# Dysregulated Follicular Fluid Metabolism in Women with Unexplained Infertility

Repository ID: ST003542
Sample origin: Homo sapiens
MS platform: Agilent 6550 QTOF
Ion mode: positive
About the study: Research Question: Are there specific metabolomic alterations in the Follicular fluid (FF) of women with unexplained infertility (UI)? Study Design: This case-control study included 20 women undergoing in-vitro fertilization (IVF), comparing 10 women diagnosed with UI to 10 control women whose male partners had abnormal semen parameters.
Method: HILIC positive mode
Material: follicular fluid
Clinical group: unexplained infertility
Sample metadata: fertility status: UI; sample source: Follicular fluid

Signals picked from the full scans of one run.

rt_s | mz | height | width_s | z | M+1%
865 | 293.025 | 1.3e4 | 20 | - | -
865 | 376.143 | 1.3e4 | 46 | - | -
865 | 333.062 | 1.2e4 | 33 | - | -
865 | 398.126 | 6.7e3 | 26 | - | -
865 | 305.097 | 5.8e3 | 13 | - | -
865 | 308.090 | 5.2e3 | 90 | - | -
865 | 613.154 | 5.0e3 | 76 | - | -
865 | 267.129 | 4.7e3 | 57 | - | -
865 | 568.133 | 4.6e3 | 90 | - | -
865 | 249.110 | 4.2e3 | 30 | - | -
865 | 303.051 | 3.0e3 | 13 | - | -
865 | 527.135 | 2.7e3 | 13 | - | -
865 | 322.111 | 2.7e3 | 23 | - | -
865 | 133.047 | 2.6e3 | 30 | - | -
865 | 482.148 | 2.6e3 | 26 | - | -
865 | 363.088 | 2.3e3 | 17 | - | -
869 | 230.100 | 1.5e4 | 40 | 1 | 16
869 | 235.020 | 7.2e3 | 33 | - | -
869 | 291.151 | 5.4e3 | 16 | - | -
869 | 703.184 | 5.0e3 | 17 | - | -
869 | 470.147 | 4.2e3 | 50 | - | -
869 | 150.090 | 3.4e3 | 33 | - | -
869 | 415.095 | 2.9e3 | 30 | - | -
869 | 142.048 | 1.9e3 | 30 | - | -
872 | 338.143 | 1.4e4 | 17 | - | -
872 | 182.079 | 1.3e4 | 23 | - | -
872 | 164.069 | 5.3e3 | 27 | - | -
872 | 208.059 | 5.2e3 | 33 | - | -
872 | 196.096 | 4.3e3 | 56 | - | -
872 | 541.132 | 4.2e3 | 23 | - | -
872 | 289.147 | 3.3e3 | 17 | - | -
872 | 198.074 | 2.2e3 | 17 | - | -
872 | 387.139 | 2.1e3 | 14 | - | -
875 | 281.149 | 1.4e4 | 367 | - | -
875 | 506.168 | 6.5e3 | 27 | - | -
875 | 627.124 | 3.2e3 | 24 | - | -
875 | 180.064 | 3.2e3 | 33 | - | -
879 | 296.129 | 1.1e4 | 125 | - | -
879 | 186.074 | 5.2e3 | 40 | - | -
879 | 264.103 | 5.0e3 | 132 | - | -
